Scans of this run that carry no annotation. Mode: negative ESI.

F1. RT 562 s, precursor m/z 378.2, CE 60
strong (>30%): 79.0 175.0 378.2
medium (5-30%): 77.2 93.4 105.7 115.3 115.4 146.0 245.0 311.2
weak (<5%): 77.2 77.2 93.4 101.4 101.4 115.3 145.9 146.0 373.7

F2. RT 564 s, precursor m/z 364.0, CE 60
strong (>30%): 159.0 307.1 349.2 364.2
medium (5-30%): 66.0 77.2 77.2 77.2 79.0 92.9 93.4 93.4 101.4 103.0 105.7 105.7 115.3 115.3 115.3 115.4 115.4 146.0 146.0 146.0 164.9

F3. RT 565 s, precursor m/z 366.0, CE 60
strong (>30%): 307.1 349.2 364.2 366.2
medium (5-30%): 77.2 77.2 77.2 79.0 92.9 93.4 93.4 94.9 101.4 101.4 103.0 105.7 105.7 115.3 115.3 115.4 146.0 146.0 190.7

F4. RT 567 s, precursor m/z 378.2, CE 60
strong (>30%): 79.0 175.0 378.2
medium (5-30%): 77.2 77.2 93.4 93.4 105.0 105.7 115.3 115.3 115.4 146.0 146.0 311.2
weak (<5%): 77.2 93.4 100.0 101.4 101.4 105.7 105.7 146.0 169.0 190.7 373.7

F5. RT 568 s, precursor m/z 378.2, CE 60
strong (>30%): 79.0 175.0 378.2
medium (5-30%): 77.2 93.4 105.7 115.3 146.0 245.0 311.2 373.7
weak (<5%): 66.0 101.4 105.7

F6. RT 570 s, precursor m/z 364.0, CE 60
strong (>30%): 159.0 307.1 349.2 364.2
medium (5-30%): 66.0 77.2 77.2 77.2 79.0 92.9 93.4 93.4 100.0 101.4 103.0 105.7 115.3 115.3 115.4 146.0 146.0 146.0 164.9 166.9 190.7

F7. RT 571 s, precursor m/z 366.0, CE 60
strong (>30%): 79.0 307.1 349.2 364.2 366.2
medium (5-30%): 77.2 77.2 92.9 93.4 93.4 94.9 96.9 100.0 101.4 103.0 105.7 105.7 108.0 115.3 115.3 115.3 115.4 115.4 146.0 146.0 308.1 309.1

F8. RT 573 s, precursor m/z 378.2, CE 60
strong (>30%): 79.0 175.0 378.2
medium (5-30%): 105.0 105.7 105.7 115.3 115.3 115.4 146.0 146.0 169.0 311.2
weak (<5%): 66.0 77.2 77.2 93.4 93.4 93.4 97.4 100.0 105.7 108.0 146.0 146.0 373.7

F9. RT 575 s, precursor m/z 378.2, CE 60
strong (>30%): 79.0 175.0 378.2
medium (5-30%): 77.2 77.2 93.4 105.7 115.3 115.4 146.0 245.0 311.2
weak (<5%): 66.0 77.2 93.4 93.4 101.4 115.3 373.7

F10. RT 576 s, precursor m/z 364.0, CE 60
strong (>30%): 159.0 307.1 349.2 364.2
medium (5-30%): 77.2 77.2 77.2 79.0 92.9 93.4 93.4 93.4 101.4 101.4 103.0 105.7 105.7 115.3 115.3 115.3 115.4 146.0 146.0 146.0 164.9 190.7 245.0

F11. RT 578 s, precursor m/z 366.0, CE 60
strong (>30%): 307.1 349.2 364.2 366.2
medium (5-30%): 77.2 77.2 79.0 92.9 93.4 93.4 93.4 94.9 101.4 101.4 103.0 105.7 115.3 115.3 115.4 146.0 146.0 146.0 309.1

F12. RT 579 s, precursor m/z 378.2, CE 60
strong (>30%): 79.0 175.0 378.2
medium (5-30%): 105.0 105.7 115.3 146.0 169.0 311.2
weak (<5%): 66.0 77.2 93.4 115.3 146.0 373.7

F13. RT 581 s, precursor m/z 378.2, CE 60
strong (>30%): 79.0 175.0 378.2
medium (5-30%): 93.4 105.7 105.7 115.3 115.3 146.0 146.0 245.0 311.2
weak (<5%): 77.2 77.2 93.4 93.4 93.4 101.4 105.7 115.3 115.4 373.7

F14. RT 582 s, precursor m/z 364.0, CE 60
strong (>30%): 159.0 307.1 349.2 364.2
medium (5-30%): 77.2 77.2 77.2 79.0 92.9 93.4 93.4 93.4 101.4 103.0 105.7 105.7 105.7 115.3 115.3 115.4 146.0 164.9 190.7 245.0 297.2

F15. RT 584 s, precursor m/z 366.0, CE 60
strong (>30%): 307.1 349.2 364.2 366.2
medium (5-30%): 77.2 77.2 77.2 79.0 92.9 93.4 93.4 93.4 94.9 101.4 101.4 103.0 105.7 105.7 105.7 115.3 115.3 115.4 146.0 146.0 308.1

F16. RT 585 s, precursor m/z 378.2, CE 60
strong (>30%): 79.0 175.0 378.2
medium (5-30%): 93.4 101.4 105.0 105.7 115.3 115.3 115.4 146.0 311.2
weak (<5%): 66.0 77.2 77.2 93.4 93.4 101.4 105.7 105.7 146.0 146.0 169.0 190.7 373.7

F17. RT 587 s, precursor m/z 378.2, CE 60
strong (>30%): 79.0 175.0 378.2
medium (5-30%): 93.4 105.7 115.3 115.3 115.3 146.0 146.0 245.0 311.2
weak (<5%): 66.0 77.2 93.4 101.4 105.7 106.1 115.4 145.9 146.0 373.7

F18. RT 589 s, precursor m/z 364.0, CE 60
strong (>30%): 159.0 307.1 349.2 364.2
medium (5-30%): 66.0 77.2 77.2 77.2 77.2 79.0 92.9 93.4 93.4 100.0 101.4 101.4 103.0 105.7 105.7 115.3 115.3 115.3 115.4 145.9 146.0 146.0 164.9 190.7

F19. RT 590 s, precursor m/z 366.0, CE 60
strong (>30%): 307.1 349.2 364.2 366.2
medium (5-30%): 77.2 77.2 79.0 92.9 93.4 93.4 94.9 101.4 103.0 105.7 115.3 115.3 115.4 146.0 146.0 297.2 308.1 309.1

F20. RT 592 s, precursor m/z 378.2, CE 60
strong (>30%): 79.0 175.0 378.2
medium (5-30%): 77.2 77.2 93.4 105.0 105.7 115.3 115.4 146.0 146.0 169.0 311.2 373.7
weak (<5%): 66.0 101.4 101.4 115.3

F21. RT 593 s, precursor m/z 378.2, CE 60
strong (>30%): 79.0 175.0 378.2
medium (5-30%): 77.2 77.2 77.2 93.4 93.4 93.4 101.4 105.7 105.7 115.3 115.3 115.4 146.0 146.0 245.0 311.2
weak (<5%): 101.4 373.7

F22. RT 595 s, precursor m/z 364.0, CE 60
strong (>30%): 159.0 307.1 349.2 364.2
medium (5-30%): 66.0 77.2 77.2 77.2 79.0 92.9 93.4 93.4 100.0 101.4 101.4 103.0 105.7 105.7 115.3 115.3 115.3 115.3 115.4 146.0 146.0 146.0 164.9 245.0

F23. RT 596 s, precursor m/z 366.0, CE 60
strong (>30%): 307.1 349.2 364.2 366.2
medium (5-30%): 66.0 77.2 77.2 77.2 79.0 92.9 93.4 93.4 94.9 101.4 101.4 103.0 105.7 108.0 115.3 115.3 115.4 146.0 146.0 308.1

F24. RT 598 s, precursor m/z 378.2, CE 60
strong (>30%): 79.0 175.0 378.2
medium (5-30%): 77.2 93.4 105.0 105.7 115.3 115.4 146.0 146.0 311.2
weak (<5%): 66.0 77.2 93.4 100.0 101.4 101.4 108.0 146.0 169.0 190.7 373.7

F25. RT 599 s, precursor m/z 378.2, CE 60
strong (>30%): 79.0 175.0 378.2
medium (5-30%): 66.0 77.2 77.2 93.4 93.4 101.4 101.4 105.7 115.3 115.3 115.3 115.4 146.0 146.0 146.0 190.7 245.0 311.2 373.7
weak (<5%): 93.4 105.7

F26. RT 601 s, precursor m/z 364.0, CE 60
strong (>30%): 159.0 307.1 349.2 364.2
medium (5-30%): 66.0 77.2 77.2 77.2 79.0 92.9 93.4 93.4 100.0 101.4 103.0 105.7 105.7 105.7 115.3 115.3 115.3 115.4 146.0 164.9 190.7

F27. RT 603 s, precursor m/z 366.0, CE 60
strong (>30%): 307.1 349.2 364.2 366.2
medium (5-30%): 66.0 77.2 77.2 77.2 79.0 92.9 93.4 93.4 94.9 101.4 103.0 105.7 105.7 105.7 115.3 115.3 115.4 146.0 146.0 146.0 308.1

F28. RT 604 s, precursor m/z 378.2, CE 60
strong (>30%): 79.0 175.0 378.2
medium (5-30%): 77.2 77.2 93.4 93.4 101.4 101.4 105.0 105.7 115.3 115.3 115.4 146.0 169.0 311.2
weak (<5%): 77.2 93.4 105.7 146.0 146.0 373.7

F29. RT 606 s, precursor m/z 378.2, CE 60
strong (>30%): 79.0 175.0 378.2
medium (5-30%): 66.0 77.2 77.2 93.4 93.4 93.4 101.4 101.4 105.7 105.7 115.3 115.3 115.4 146.0 146.0 245.0 311.2 373.7

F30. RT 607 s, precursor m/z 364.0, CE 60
strong (>30%): 159.0 307.1 349.2 364.2
medium (5-30%): 66.0 77.2 77.2 77.2 79.0 86.4 92.9 93.4 93.4 93.4 101.4 101.4 103.0 105.7 105.7 105.7 115.3 115.3 115.4 146.0 146.0 146.0 164.9 190.7

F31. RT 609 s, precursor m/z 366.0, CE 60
strong (>30%): 79.0 307.1 349.2 364.2 366.2
medium (5-30%): 66.0 77.2 77.2 77.2 77.2 92.9 93.4 93.4 94.9 100.0 101.4 101.4 103.0 105.7 105.7 115.3 115.4 115.4 146.0 146.0 146.0 308.1 309.1

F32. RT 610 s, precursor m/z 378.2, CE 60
strong (>30%): 79.0 175.0 378.2
medium (5-30%): 77.2 77.2 77.2 93.4 93.4 93.4 101.4 101.4 105.0 105.7 105.7 115.3 115.4 115.4 146.0 146.0 169.0 311.2 373.7
weak (<5%): 66.0 190.7

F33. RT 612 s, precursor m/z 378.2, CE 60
strong (>30%): 79.0 175.0 378.2
medium (5-30%): 77.2 77.2 77.2 93.4 101.4 101.4 105.7 115.3 115.3 115.4 146.0 245.0 311.2
weak (<5%): 66.0 93.4 93.4 100.0 146.0 373.7

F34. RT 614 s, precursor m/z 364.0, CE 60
strong (>30%): 159.0 307.1 349.2 364.2
medium (5-30%): 77.2 77.2 77.2 79.0 92.9 93.4 93.4 93.4 101.4 101.4 103.0 105.7 105.7 108.0 115.3 115.3 115.4 146.0 146.0 146.0 164.9 166.9 245.0

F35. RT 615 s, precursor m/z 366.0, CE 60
strong (>30%): 307.1 349.2 364.2 366.2
medium (5-30%): 77.2 77.2 77.2 79.0 92.9 93.4 93.4 93.4 94.9 101.4 101.4 103.0 105.7 105.7 105.7 115.3 115.3 115.4 145.9 146.0 146.0 190.7

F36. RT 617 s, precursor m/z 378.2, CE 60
strong (>30%): 79.0 175.0 378.2
medium (5-30%): 77.2 77.2 77.2 93.4 93.4 101.4 101.4 105.0 105.7 105.7 115.3 115.3 115.4 146.0 146.0 146.0 169.0 311.2 373.7
weak (<5%): 86.4 190.7

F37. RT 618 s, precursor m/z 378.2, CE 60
strong (>30%): 79.0 175.0 378.2
medium (5-30%): 77.2 77.2 77.2 93.4 93.4 101.4 105.7 105.7 115.3 115.3 115.4 145.9 146.0 146.0 245.0 311.2 373.7
weak (<5%): 66.0

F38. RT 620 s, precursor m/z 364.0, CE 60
strong (>30%): 159.0 307.1 349.2 364.2
medium (5-30%): 66.0 77.2 77.2 77.2 79.0 92.9 93.4 93.4 101.4 103.0 105.7 105.7 115.3 115.3 115.4 146.0 146.0 146.0 164.9 166.9

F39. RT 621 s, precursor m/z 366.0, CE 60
strong (>30%): 307.1 349.2 364.2 366.2
medium (5-30%): 66.0 77.2 77.2 77.2 79.0 92.9 93.4 93.4 93.4 94.9 101.4 101.4 103.0 105.7 105.7 115.3 115.3 115.4 145.9 146.0 146.0 308.1

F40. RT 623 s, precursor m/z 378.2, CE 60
strong (>30%): 79.0 175.0 378.2
medium (5-30%): 77.2 77.2 77.2 93.4 93.4 93.4 101.4 101.4 105.0 105.7 105.7 115.3 115.3 115.4 145.9 146.0 146.0 169.0 311.2 373.7
weak (<5%): 66.0 86.4 108.0 115.3 190.7

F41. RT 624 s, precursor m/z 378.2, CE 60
strong (>30%): 79.0 175.0 378.2
medium (5-30%): 66.0 77.2 93.4 93.4 101.4 105.7 105.7 115.3 115.4 115.4 146.0 146.0 245.0 311.2 373.7
weak (<5%): 77.2 100.0 115.3

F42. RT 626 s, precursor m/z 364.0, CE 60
strong (>30%): 92.9 159.0 307.1 349.2 364.2
medium (5-30%): 66.0 77.2 77.2 77.2 79.0 93.4 93.4 93.4 101.4 101.4 103.0 105.7 105.7 105.7 115.3 115.3 115.4 145.9 146.0 146.0 164.9 190.7

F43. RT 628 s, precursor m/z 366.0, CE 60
strong (>30%): 307.1 349.2 364.2 366.2
medium (5-30%): 66.0 77.2 77.2 77.2 79.0 92.9 93.4 93.4 94.9 101.4 101.4 103.0 105.7 115.3 115.3 115.4 146.0 146.0 146.0 190.7 308.1 309.1

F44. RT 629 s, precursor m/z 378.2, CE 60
strong (>30%): 79.0 175.0 378.2
medium (5-30%): 66.0 77.2 77.2 93.4 93.4 101.4 105.0 105.7 105.7 115.3 115.3 115.4 146.0 146.0 311.2
weak (<5%): 108.0 115.4 146.0 169.0 373.7

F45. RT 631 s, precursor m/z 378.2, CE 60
strong (>30%): 79.0 175.0 378.2
medium (5-30%): 77.2 77.2 77.2 93.4 93.4 93.4 101.4 101.4 105.7 105.7 105.7 115.3 115.3 115.4 146.0 146.0 146.0 190.7 245.0 311.2 373.7
weak (<5%): 86.4

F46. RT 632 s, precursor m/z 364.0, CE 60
strong (>30%): 159.0 307.1 349.2 364.2
medium (5-30%): 66.0 77.2 77.2 79.0 92.9 93.4 93.4 101.4 103.0 105.7 105.7 115.3 115.3 115.3 115.4 146.0 164.9 166.9 228.9

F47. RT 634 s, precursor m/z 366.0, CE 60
strong (>30%): 307.1 349.2 364.2 366.2
medium (5-30%): 66.0 77.2 77.2 77.2 79.0 86.4 92.9 93.4 93.4 93.4 94.9 101.4 101.4 103.0 105.7 105.7 115.3 115.3 115.4 145.9 146.0 146.0 190.7

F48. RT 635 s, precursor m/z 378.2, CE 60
strong (>30%): 79.0 175.0 378.2
medium (5-30%): 93.4 93.4 93.4 105.0 105.7 115.3 115.3 115.3 115.4 146.0 146.0 146.0 169.0 311.2 373.7
weak (<5%): 66.0 77.2 77.2 100.0 101.4 105.7 108.0 115.4

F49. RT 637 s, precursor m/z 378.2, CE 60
strong (>30%): 79.0 175.0 378.2
medium (5-30%): 66.0 77.2 77.2 77.2 93.4 93.4 101.4 101.4 105.7 105.7 115.3 115.3 115.3 115.4 145.9 146.0 146.0 146.0 245.0 311.2 373.7
weak (<5%): 100.0 108.0

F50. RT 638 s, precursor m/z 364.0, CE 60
strong (>30%): 159.0 307.1 349.2 364.2
medium (5-30%): 66.0 77.2 77.2 77.2 79.0 92.9 93.4 93.4 93.4 100.0 101.4 103.0 105.7 105.7 105.7 115.3 115.3 115.4 115.4 145.9 146.0 146.0 164.9 245.0

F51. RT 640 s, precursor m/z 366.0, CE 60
strong (>30%): 307.1 349.2 364.2 366.2
medium (5-30%): 77.2 77.2 77.2 79.0 92.9 93.4 93.4 93.4 94.9 101.4 101.4 103.0 105.7 115.3 115.3 115.4 146.0 146.0 146.0 190.7

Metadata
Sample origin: Homo sapiens
MS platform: Thermo Scientific LTQ Orbitrap XL
Material: S1P or free fatty acid standard solution
Run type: standard
Method: S1P LC-MS/MS
Project: A targeted metabolomics approach for sepsis-induced ARDS and its subphenotypes
Accession: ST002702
